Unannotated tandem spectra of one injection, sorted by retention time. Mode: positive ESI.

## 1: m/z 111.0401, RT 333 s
strong (>30%): 88.023
medium (5-30%): 79.018 88.109 90.007 91.028 97.029 100.032 101.126 109.037

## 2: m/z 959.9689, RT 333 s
strong (>30%): 959.963
medium (5-30%): 174.977 236.954 243.139 244.150 333.690 353.226 453.027 474.208 563.234 639.366 657.769 675.718 683.283 718.157 732.661 748.953 828.386 839.282 864.481 871.952 895.103 903.196 903.588 958.011
weak (<5%): 233.008 278.861 467.217 637.344 720.243 752.679 785.719 833.649 877.798 899.128 944.852

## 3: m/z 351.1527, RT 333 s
strong (>30%): 351.150
medium (5-30%): 251.164 269.177 270.186 287.187 305.196 315.124 332.223 332.390 333.151 349.186
weak (<5%): 119.091 127.030 173.132 183.014 238.862 243.214 249.160 252.174 276.905 284.092 285.173 287.228 288.197 289.196 293.907 304.919 309.102 317.156 322.883 333.319 335.143 339.395 348.169

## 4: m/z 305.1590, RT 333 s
strong (>30%): 305.159
medium (5-30%): 206.904 231.891 253.906
weak (<5%): 203.083 204.910 213.038 216.875 227.053 233.188 240.889 243.077 245.157 257.109 262.833 268.873 281.103 286.129 286.904

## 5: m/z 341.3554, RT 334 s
strong (>30%): 268.265 341.353
medium (5-30%): 107.051 227.151 240.232 245.072 252.236 252.903 263.078 264.081 268.193 269.266 282.284 285.035 287.910 303.865 320.159 328.377 335.082 336.857 339.173 339.211 339.296 339.387
weak (<5%): 228.823 268.840 308.667 309.300 309.763 333.814

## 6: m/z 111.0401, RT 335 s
strong (>30%): 88.023 97.028 105.016
medium (5-30%): 74.975 79.020

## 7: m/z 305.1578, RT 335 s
strong (>30%): 305.160
medium (5-30%): 222.844 228.201 240.906 241.107 259.060 284.113 287.165 303.310
weak (<5%): 194.907 224.022 259.171 263.904 285.306 286.922 296.853 303.185

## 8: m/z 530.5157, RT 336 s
strong (>30%): 125.133 190.138 253.920 264.091 265.098 271.149 271.920 293.131 329.971 330.173 359.177 389.072 424.349 431.941 498.496 506.821 507.510 508.525 527.329 527.815 528.334
medium (5-30%): 147.108 191.108 219.056 243.936 284.234 379.189 418.310 428.837 437.427 454.949 476.244 506.755 512.217 515.320 523.155

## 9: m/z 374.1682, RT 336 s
strong (>30%): 351.148 367.121 372.314
medium (5-30%): 191.149 210.111 221.069 222.002 247.157 252.754 269.274 270.874 271.118 287.179 291.093 295.099 299.259 305.286 315.134 321.846 325.289 334.133 336.898 348.872 349.110 351.069 352.150 355.139 355.188 355.223 365.155 365.887 369.158 370.171 372.266 372.361
weak (<5%): 288.888

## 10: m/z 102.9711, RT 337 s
strong (>30%): 84.960
medium (5-30%): 79.019 84.981 88.023 91.030 102.968
weak (<5%): 97.025

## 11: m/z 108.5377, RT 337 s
strong (>30%): 87.004 88.023 90.949 97.031 99.012

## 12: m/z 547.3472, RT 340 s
strong (>30%): 547.346
medium (5-30%): 323.030 438.001 451.798 469.294 545.342 545.414
weak (<5%): 133.087 181.018 184.073 200.175 219.088 287.115 293.855 323.884 324.858 329.879 353.370 391.405 410.849 417.318 431.203 431.277 431.808 441.991 458.855 468.492 469.792 480.307 482.849 487.473 524.780 526.763 532.157 532.793 532.815

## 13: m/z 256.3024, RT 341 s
strong (>30%): 256.300
weak (<5%): 76.077 97.102 134.091 185.152 189.041 195.909 200.931 212.224 219.131 219.190 222.930 227.058 227.195 229.072 232.962 236.928 237.183 240.780 244.132 254.082

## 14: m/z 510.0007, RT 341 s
strong (>30%): 320.913 498.492 507.500
medium (5-30%): 85.028 208.106 214.130 236.907 239.133 286.117 321.926 330.949 334.788 369.937 370.978 379.156 395.487 398.195 421.987 426.683 431.914 451.496 453.354 462.800 464.675 467.824 471.194 471.253 481.514 484.435 492.820 493.116 500.490 501.181 505.352 507.326 508.486

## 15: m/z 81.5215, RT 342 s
strong (>30%): 79.026

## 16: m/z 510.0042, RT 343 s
strong (>30%): 498.497 507.501
medium (5-30%): 117.091 123.115 156.077 175.987 177.089 247.075 270.926 306.337 350.858 379.162 386.122 386.991 388.910 398.833 400.797 413.837 431.180 443.170 451.493 461.729 462.785 470.803 472.870 476.719 489.107 493.464 493.797 495.260 498.591 499.521 503.834 508.006 508.290 508.359

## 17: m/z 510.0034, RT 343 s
strong (>30%): 136.924 350.910 382.414 383.372 461.290 465.014 492.040 498.491 507.499
medium (5-30%): 237.076 239.093 249.006 250.911 264.871 289.188 343.152 351.160 359.231 374.142 377.223 386.231 386.473 411.865 422.281 431.045 434.939 441.130 446.852 454.777 454.933 461.816 480.995 485.250 492.832 499.503 508.498

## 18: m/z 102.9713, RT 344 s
strong (>30%): 84.962 97.031
medium (5-30%): 79.019 79.034 91.027 100.032 102.974
weak (<5%): 76.966 88.022 88.042

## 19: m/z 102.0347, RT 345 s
strong (>30%): 79.021 84.964 88.024 97.029
medium (5-30%): 89.023 97.898
weak (<5%): 98.032

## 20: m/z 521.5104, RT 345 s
strong (>30%): 498.494 507.499
medium (5-30%): 103.077 171.131 184.079 191.218 235.938 241.063 256.077 349.903 350.893 354.148 383.714 383.932 405.213 424.756 439.735 444.467 446.846 451.489 458.807 470.303 474.315 480.496 481.481 490.163 490.800 498.760 499.005 501.796 504.133 511.494 516.493 517.015 519.004 519.331

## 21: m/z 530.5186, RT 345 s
strong (>30%): 165.126 263.911 271.916 291.084 341.807 382.220 385.476 400.244 407.857 414.979 430.326 440.847 441.815 451.491 472.268 474.267 498.500 505.220 507.504 507.998 527.972
medium (5-30%): 163.111 247.932 262.914 265.111 278.857 322.844 348.858 401.333 421.254 491.192 506.820 511.140 511.187 528.327

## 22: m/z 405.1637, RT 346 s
strong (>30%): 405.161
medium (5-30%): 222.977 223.168 239.118 241.942 258.992 260.012 273.001 288.970 298.838 317.105 351.128 369.146 369.443 375.867 387.147
weak (<5%): 214.926 240.985 249.091 250.947 268.137 270.243 276.995 307.904 313.194 317.189 328.167 342.823 350.858 353.125 361.804 368.877 374.808 387.013 387.867 388.874

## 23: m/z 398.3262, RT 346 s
strong (>30%): 296.294 398.327
medium (5-30%): 93.070 135.116 144.101 227.126 227.895 230.931 245.068 257.136 263.994 287.155 289.083 291.838 293.177 297.297 300.106 301.910 329.193 334.332 339.243 348.029 353.366 355.238 357.143 362.171 370.845 379.299 381.104 382.205 383.194 383.231 384.383 387.143 396.212 396.343

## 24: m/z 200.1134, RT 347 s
strong (>30%): 155.065 163.149 166.951 173.932 179.103 182.976 191.945
medium (5-30%): 176.975

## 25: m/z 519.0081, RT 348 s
strong (>30%): 498.501 507.499 516.499 517.336
medium (5-30%): 117.095 129.092 196.087 212.914 223.895 227.200 247.127 257.145 277.153 283.126 297.152 319.936 368.876 381.133 382.855 410.002 422.850 447.294 451.505 464.317 480.228 481.206 485.159 485.365 490.297 494.818 498.789 504.529 508.011 509.997 516.379 517.372

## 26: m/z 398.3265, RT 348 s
strong (>30%): 296.295
medium (5-30%): 297.297 398.324
weak (<5%): 164.920 214.924 226.208 240.244 286.851 287.187 296.348 297.336 301.086 303.040 306.195 311.906 312.126 319.180 321.653 325.166 328.915 347.216 351.187 355.158 359.902 368.866 371.174 373.915 375.999 378.011 379.021 379.310 382.112 385.159 385.966 386.960 396.281

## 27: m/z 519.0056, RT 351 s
strong (>30%): 498.500 507.512 517.334
medium (5-30%): 110.075 169.089 171.104 184.078 228.914 243.929 249.118 265.304 290.061 293.170 334.954 340.821 379.111 387.132 403.729 414.212 436.763 451.483 453.940 475.165 476.770 478.487 480.719 485.909 498.069 498.990 507.819 507.985 509.785 509.992 510.118 516.497 517.439

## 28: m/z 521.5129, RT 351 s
strong (>30%): 498.488 507.497 519.291
medium (5-30%): 97.069 175.108 183.957 205.013 236.180 258.997 262.915 284.004 310.911 314.375 321.138 321.938 341.898 361.934 367.162 411.927 413.257 417.146 423.043 426.263 433.878 435.250 444.001 475.302 495.713 499.024 499.107 500.011 509.007 516.298 516.507 516.996 519.518

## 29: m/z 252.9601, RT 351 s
strong (>30%): 234.954 252.960
medium (5-30%): 109.103 111.084 175.022 198.918 229.987 232.167 232.934 233.931 235.945 237.213 239.935 241.240 241.939 242.974 248.934 250.178 250.937
weak (<5%): 215.030 215.238 235.090 248.908

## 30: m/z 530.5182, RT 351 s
strong (>30%): 103.072 209.114 212.926 218.097 234.083 241.944 263.082 271.917 274.877 293.937 303.832 304.101 325.830 334.149 355.153 367.876 370.694 396.180 399.132 404.762 419.235 427.839 432.222 432.843 451.487 454.913 484.948 487.235 498.475 498.507 502.061 504.140 507.496 516.997 519.518 528.253

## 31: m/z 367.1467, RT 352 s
strong (>30%): 287.187 288.192 305.200 367.147
medium (5-30%): 112.083 151.105 183.083 202.950 215.057 220.930 229.088 241.158 243.052 243.166 248.075 261.176 262.183 267.155 269.180 283.844 285.174 287.244 289.856 294.283 295.327 296.298 305.343 306.191 309.903 321.111 321.990 324.229 327.166 331.208 333.856 365.167

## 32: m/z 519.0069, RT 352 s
strong (>30%): 517.333
medium (5-30%): 185.013 221.020 257.914 263.140 275.142 276.080 359.213 385.334 404.485 431.263 442.996 444.479 446.849 454.182 454.935 463.464 472.821 473.473 498.492 498.547 507.502 508.018 508.280 510.531 516.264 516.510 517.008 517.211 517.419 517.472
weak (<5%): 242.164 329.877 344.855 395.483 454.832

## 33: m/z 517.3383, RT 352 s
strong (>30%): 517.333
medium (5-30%): 173.077 192.100 229.074 292.904 299.124 323.878 359.865 419.864 443.261 450.219 491.806 498.446 498.498 507.513 515.291 515.367
weak (<5%): 203.068 209.045 213.182 250.918 254.113 305.203 321.942 332.858 350.129 350.864 382.854 405.844 418.149 427.884 428.383 433.430 452.821 491.292 497.143

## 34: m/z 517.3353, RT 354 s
strong (>30%): 517.335
weak (<5%): 95.085 99.042 115.084 211.106 223.100 236.964 247.132 250.956 272.931 307.123 336.180 344.861 353.205 361.870 389.392 402.305 414.838 425.032 427.891 430.931 434.034 440.850 441.407 458.342 474.120 490.941 496.821 497.290 498.501 502.998 507.149 507.506 509.992 510.502 515.394

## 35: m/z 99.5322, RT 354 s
strong (>30%): 79.018 88.026 97.030
medium (5-30%): 81.015 87.004 88.060
weak (<5%): 79.978 80.053

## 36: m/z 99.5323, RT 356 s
strong (>30%): 88.024 97.030
medium (5-30%): 79.019 87.004 90.023 91.028
weak (<5%): 87.067

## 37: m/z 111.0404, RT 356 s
strong (>30%): 79.020 88.024 91.026 92.986 100.033

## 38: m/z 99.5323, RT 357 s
strong (>30%): 79.017 88.026 97.031
medium (5-30%): 91.030

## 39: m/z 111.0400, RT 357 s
strong (>30%): 79.018 87.007 88.026 91.023 93.025 99.014 109.027
medium (5-30%): 97.026 102.883

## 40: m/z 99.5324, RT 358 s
strong (>30%): 88.025
medium (5-30%): 79.039 80.991 97.030

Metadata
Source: Homo sapiens
Instrument: maXis
Study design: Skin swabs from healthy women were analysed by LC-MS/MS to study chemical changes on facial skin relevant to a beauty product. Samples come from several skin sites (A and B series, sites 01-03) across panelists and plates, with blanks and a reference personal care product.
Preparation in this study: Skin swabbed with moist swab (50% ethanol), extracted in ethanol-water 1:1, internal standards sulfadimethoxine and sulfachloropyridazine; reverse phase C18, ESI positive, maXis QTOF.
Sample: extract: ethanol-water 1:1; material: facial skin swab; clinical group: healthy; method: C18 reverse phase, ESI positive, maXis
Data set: Shiseido skin samples
Keywords: skin, beauty products
